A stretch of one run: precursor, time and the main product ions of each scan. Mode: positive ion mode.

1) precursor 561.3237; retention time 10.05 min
175.0704 (6), 181.9498 (5), 227.1429 (5), 310.3094 (6), 396.3894 (5), 396.4824 (5), 445.2357 (4), 457.2750 (8), 473.2738 (4), 513.3774 (4), 515.3232 (13), 516.3259 (5), 521.8674 (5), 543.9208 (5), 559.1240 (5), 559.3821 (86), 559.5119 (37), 561.3250 (100)

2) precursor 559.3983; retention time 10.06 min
107.9675 (81), 133.0884 (42), 144.0771 (47), 203.1796 (47), 209.0927 (42), 226.9552 (86), 249.9177 (47), 257.2668 (35), 339.9564 (35), 399.2366 (84), 465.2410 (44), 514.9659 (37), 515.3174 (72), 522.5467 (39), 556.3688 (100), 556.4344 (40), 557.4063 (47), 557.4992 (49)

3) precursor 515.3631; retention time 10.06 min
106.9626 (6), 133.0925 (4), 145.0976 (4), 254.1442 (6), 256.2661 (6), 272.1433 (4), 287.0386 (3), 351.2077 (4), 353.2262 (6), 371.2447 (3), 469.3127 (6), 483.6852 (4), 494.9596 (4), 512.4965 (8), 513.3304 (8), 513.3769 (4), 513.4402 (8), 515.3563 (100)

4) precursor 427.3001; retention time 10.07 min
165.0582 (6), 191.1106 (8), 220.1081 (5), 258.9572 (6), 311.2986 (4), 334.1522 (6), 336.3213 (9), 365.1955 (6), 367.2144 (4), 424.4022 (5), 424.4380 (5), 425.1082 (5), 425.1737 (10), 425.2702 (6), 425.3185 (5), 427.3056 (100)

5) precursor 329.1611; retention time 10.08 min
90.9757 (18), 184.1720 (4), 190.1687 (5), 258.9549 (4), 283.1538 (12), 329.1562 (100)

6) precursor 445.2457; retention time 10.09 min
90.9788 (5), 282.9170 (7), 295.6918 (6), 307.3364 (6), 341.1883 (7), 342.1931 (5), 384.9704 (6), 399.2351 (23), 400.2285 (9), 443.2404 (4), 443.2950 (14), 443.3326 (27), 445.2406 (100)

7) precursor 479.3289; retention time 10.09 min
98.9841 (13), 140.0352 (3), 142.9477 (8), 179.1740 (4), 231.0800 (4), 267.1803 (6), 284.1640 (3), 285.1882 (5), 310.9240 (4), 311.1375 (11), 312.9905 (5), 388.0599 (5), 420.2395 (3), 465.3814 (5), 477.2984 (7), 479.3232 (100)

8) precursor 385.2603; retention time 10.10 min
136.0416 (12), 216.9287 (23), 233.1875 (11), 237.1418 (10), 264.1313 (13), 267.1550 (15), 283.1548 (24), 284.1518 (16), 328.3135 (17), 341.1494 (13), 341.1981 (26), 342.2010 (17), 382.4424 (9), 383.1589 (15), 383.2030 (27), 383.2751 (53), 383.3358 (13), 385.2610 (100)

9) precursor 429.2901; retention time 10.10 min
159.1115 (5), 165.0841 (5), 201.0281 (7), 214.1109 (5), 302.0151 (4), 328.1429 (4), 341.2029 (6), 344.9122 (7), 379.1623 (4), 383.2863 (4), 387.9914 (6), 427.3038 (100), 427.3903 (5), 429.2858 (38)

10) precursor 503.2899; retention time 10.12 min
90.9791 (5), 121.0305 (5), 123.0856 (6), 148.9850 (5), 257.0406 (5), 399.2382 (7), 437.1568 (5), 455.4542 (7), 456.4124 (6), 457.2779 (10), 458.0453 (5), 458.2864 (14), 459.2599 (5), 464.0074 (5), 482.4088 (5), 501.3276 (16), 501.3703 (8), 503.2825 (100)

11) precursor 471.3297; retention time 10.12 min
82.9388 (3), 137.0599 (5), 168.1131 (4), 178.1178 (4), 188.0703 (7), 239.0731 (5), 244.2099 (4), 283.1705 (3), 305.1430 (3), 384.9657 (6), 385.1552 (5), 402.9690 (5), 452.3817 (4), 468.4967 (3), 469.3145 (3), 469.4179 (3), 471.3334 (100)

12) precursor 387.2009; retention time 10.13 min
80.9475 (3), 219.0011 (3), 222.1132 (3), 229.0077 (3), 253.7252 (3), 283.1566 (4), 325.1731 (3), 341.1865 (6), 342.2003 (3), 343.1952 (5), 352.2016 (4), 368.3467 (2), 385.1470 (5), 385.2072 (6), 385.2567 (30), 385.3276 (2), 387.1994 (100)

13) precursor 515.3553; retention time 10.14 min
80.9475 (8), 89.0620 (4), 98.9874 (5), 161.1269 (6), 181.9487 (5), 184.8954 (6), 253.1498 (6), 295.9262 (4), 348.9938 (4), 385.8107 (5), 457.3448 (6), 472.9569 (5), 479.3553 (4), 489.3155 (5), 489.7932 (4), 501.5096 (5), 512.3737 (9), 515.3537 (100)

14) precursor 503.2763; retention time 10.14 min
85.9473 (4), 140.1099 (5), 141.1318 (4), 216.9069 (3), 258.2462 (4), 303.1073 (3), 399.2419 (7), 400.2549 (5), 433.9765 (3), 437.1921 (4), 440.2214 (4), 457.2475 (6), 457.2826 (7), 460.2209 (3), 501.3426 (6), 501.3737 (6), 501.4496 (5), 503.2819 (100)

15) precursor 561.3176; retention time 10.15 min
103.0748 (6), 154.0947 (6), 155.0502 (5), 201.1358 (5), 225.8910 (6), 262.9323 (6), 282.2771 (12), 330.1845 (5), 457.2792 (11), 469.3106 (7), 501.9136 (6), 515.3148 (6), 558.4124 (5), 558.4631 (8), 559.3052 (6), 559.3806 (57), 559.5181 (29), 561.3259 (100)

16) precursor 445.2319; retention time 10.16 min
107.9669 (33), 124.0849 (19), 133.0888 (14), 216.9027 (15), 218.0704 (12), 242.9272 (17), 321.6728 (11), 329.1372 (12), 363.0012 (12), 375.0058 (15), 387.8095 (13), 398.1910 (12), 399.2411 (24), 406.0145 (19), 443.1210 (12), 443.3068 (35), 443.3408 (100)

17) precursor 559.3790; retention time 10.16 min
87.0475 (12), 133.0892 (8), 177.0226 (6), 295.0797 (6), 304.9778 (5), 311.1222 (6), 353.0464 (5), 361.0336 (6), 371.2272 (6), 506.3569 (5), 513.3343 (7), 515.3173 (11), 515.3740 (8), 556.3611 (12), 556.4010 (9), 556.4478 (9), 557.2784 (6), 559.3776 (100)

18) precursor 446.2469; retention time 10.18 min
213.1650 (28), 217.0878 (24), 227.2026 (31), 341.1656 (23), 341.1976 (24), 342.1966 (20), 353.2293 (18), 387.2000 (31), 399.2376 (28), 400.2461 (52), 427.9749 (32), 443.2863 (22), 443.3329 (92), 444.2744 (36), 444.3419 (40), 446.2472 (100)

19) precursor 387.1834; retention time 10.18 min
130.0524 (26), 167.1432 (15), 216.9236 (15), 249.9935 (20), 299.1419 (21), 300.1551 (15), 317.1905 (12), 319.1346 (13), 341.2000 (50), 370.1010 (15), 385.2550 (100)

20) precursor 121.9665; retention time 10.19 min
121.9661 (100), 122.1018 (18)

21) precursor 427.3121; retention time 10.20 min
90.9757 (10), 209.0812 (4), 259.0999 (4), 263.0806 (4), 276.9325 (7), 290.9731 (3), 311.2938 (7), 312.9732 (4), 357.2155 (5), 358.1606 (4), 358.9394 (4), 361.1255 (4), 380.3206 (5), 384.9604 (3), 425.3964 (4), 427.3058 (100)

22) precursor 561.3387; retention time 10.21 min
81.0319 (6), 124.0881 (5), 146.1100 (5), 163.1516 (4), 215.1321 (6), 397.2342 (4), 422.3167 (3), 457.2723 (3), 503.2869 (4), 513.3592 (4), 515.3200 (22), 516.3179 (10), 537.8835 (3), 558.5521 (6), 559.2988 (6), 559.3784 (100), 559.4570 (4), 559.5126 (33)

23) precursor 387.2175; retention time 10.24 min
81.0718 (23), 204.0296 (17), 237.1409 (13), 283.1543 (39), 341.1911 (100), 359.2112 (22), 368.3849 (17), 385.2198 (25), 385.2573 (75)

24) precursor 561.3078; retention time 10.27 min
97.1029 (12), 119.0898 (7), 124.0721 (5), 183.0672 (9), 189.1607 (4), 227.1213 (7), 263.2437 (9), 282.2757 (4), 310.3090 (8), 457.2752 (12), 470.3166 (4), 515.2469 (4), 515.3201 (9), 547.0121 (6), 558.3453 (4), 559.2443 (5), 559.3821 (100), 559.5169 (26)

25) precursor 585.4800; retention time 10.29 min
97.0673 (9), 135.1152 (8), 184.9351 (9), 195.0988 (12), 227.1228 (11), 242.2856 (8), 294.2862 (9), 304.2395 (10), 421.3545 (9), 480.3424 (9), 522.3184 (9), 565.3999 (11), 582.3080 (18), 582.3818 (22), 582.8755 (28), 583.3748 (10), 583.4655 (14), 585.4858 (100)

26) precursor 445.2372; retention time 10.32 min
89.0588 (3), 111.1215 (4), 205.0976 (8), 234.2675 (5), 342.1986 (5), 353.2399 (9), 364.9843 (4), 433.3363 (4), 442.7697 (4), 443.1842 (3), 443.3175 (23), 445.2433 (100)

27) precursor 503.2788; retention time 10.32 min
200.1175 (5), 210.8886 (4), 240.0972 (8), 312.9922 (5), 353.2209 (5), 357.1989 (5), 370.0069 (5), 383.3924 (5), 400.0480 (6), 437.1882 (4), 454.9849 (6), 457.2679 (12), 458.2353 (4), 458.2738 (5), 501.3361 (13), 501.3816 (12), 501.4454 (9), 503.2829 (100)

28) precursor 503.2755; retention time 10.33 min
87.0445 (37), 135.0801 (27), 147.1148 (19), 211.1763 (28), 227.0921 (19), 263.1122 (39), 313.2003 (29), 314.9701 (24), 336.9317 (30), 337.2380 (30), 357.1863 (25), 399.2249 (36), 457.2771 (100), 458.2829 (30), 461.0241 (27), 500.4401 (22), 501.3431 (61), 501.3827 (22)

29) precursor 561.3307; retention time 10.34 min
87.0425 (4), 124.0873 (5), 133.1000 (4), 165.1281 (4), 171.1402 (5), 185.1546 (4), 258.1121 (4), 281.1368 (4), 281.2464 (4), 281.2943 (4), 326.8606 (4), 429.2825 (5), 458.2805 (7), 515.3234 (7), 559.2001 (6), 559.3850 (90), 559.5167 (27), 561.3262 (100)

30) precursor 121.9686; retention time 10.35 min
80.9362 (6), 103.9571 (4), 121.9683 (100)

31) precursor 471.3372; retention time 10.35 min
84.0814 (6), 85.1005 (5), 133.1056 (5), 154.0649 (7), 159.1160 (4), 193.0453 (6), 202.1050 (7), 217.1118 (4), 233.0773 (5), 240.9701 (6), 300.1973 (5), 303.0334 (4), 415.2529 (4), 423.3211 (4), 427.2534 (5), 469.3223 (8), 469.3855 (4), 471.3308 (100)

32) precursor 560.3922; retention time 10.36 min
99.0812 (21), 124.0902 (17), 216.1252 (14), 242.2876 (38), 245.0392 (12), 249.1168 (18), 252.9631 (14), 441.3711 (13), 459.0603 (28), 491.4685 (13), 495.4887 (14), 515.3215 (100), 533.7786 (17), 547.4897 (14), 557.0260 (17), 558.3945 (32), 558.4565 (23), 560.3887 (90)

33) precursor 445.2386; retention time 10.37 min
80.9523 (5), 82.9437 (3), 117.0916 (4), 144.1100 (3), 148.9836 (2), 158.9624 (3), 206.9957 (5), 231.1463 (2), 275.8885 (2), 285.0149 (2), 311.1468 (3), 341.2105 (2), 391.2003 (5), 399.2381 (14), 401.2101 (3), 443.0141 (4), 443.3303 (18), 445.2425 (100)

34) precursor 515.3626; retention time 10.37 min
115.9627 (6), 181.9488 (6), 232.1247 (7), 291.0716 (6), 301.1500 (4), 327.8043 (5), 411.2782 (6), 419.1835 (5), 428.9537 (5), 436.9803 (5), 447.2739 (4), 469.3045 (13), 470.3150 (4), 480.7732 (4), 512.3189 (5), 512.4238 (4), 512.5277 (5), 515.3572 (100)

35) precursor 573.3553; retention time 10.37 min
89.0590 (11), 96.9207 (11), 132.9861 (7), 161.0805 (9), 170.9144 (7), 203.1222 (9), 261.1640 (8), 354.9865 (9), 402.2630 (8), 408.9780 (6), 437.2279 (6), 454.9745 (6), 493.0056 (8), 514.1749 (7), 570.3968 (10), 571.3239 (8), 571.4130 (31), 573.3638 (100)

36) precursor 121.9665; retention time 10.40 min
80.9375 (5), 103.9600 (9), 121.9677 (100)

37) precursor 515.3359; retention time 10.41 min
82.9475 (71), 90.0639 (71), 101.0622 (93), 172.1170 (55), 216.9125 (67), 221.0811 (55), 278.0851 (79), 284.1767 (64), 311.1369 (57), 353.2378 (79), 359.2386 (90), 427.1123 (79), 431.3415 (100), 431.3767 (71), 442.2399 (79), 469.3099 (69), 469.3659 (64), 513.4912 (62)

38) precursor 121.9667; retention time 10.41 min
121.9664 (100), 122.0962 (35)

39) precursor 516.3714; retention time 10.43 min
116.0669 (49), 215.1441 (48), 220.0733 (42), 222.2198 (34), 381.2498 (42), 382.1509 (42), 383.2515 (34), 399.2444 (38), 411.4532 (55), 442.2110 (40), 446.1799 (37), 457.3293 (37), 479.3212 (100), 498.8148 (45), 511.9675 (37), 513.4216 (35), 514.3820 (34), 514.4379 (45)

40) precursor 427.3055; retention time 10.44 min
115.9611 (6), 165.0898 (9), 190.8995 (7), 239.1339 (4), 337.1036 (7), 368.9912 (5), 382.2525 (5), 385.2616 (6), 425.2780 (12), 427.3018 (100)

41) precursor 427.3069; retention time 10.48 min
90.9793 (5), 107.9660 (3), 142.1216 (4), 158.9649 (6), 181.0470 (3), 357.1704 (5), 386.4105 (4), 409.3903 (5), 424.0307 (3), 425.2144 (4), 427.3047 (100)

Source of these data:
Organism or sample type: Homo sapiens
MS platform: maXis impact HD
This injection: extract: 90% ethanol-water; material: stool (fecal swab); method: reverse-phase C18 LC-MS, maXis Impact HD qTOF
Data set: American Gut Phase 1 - Metabolomics
MassIVE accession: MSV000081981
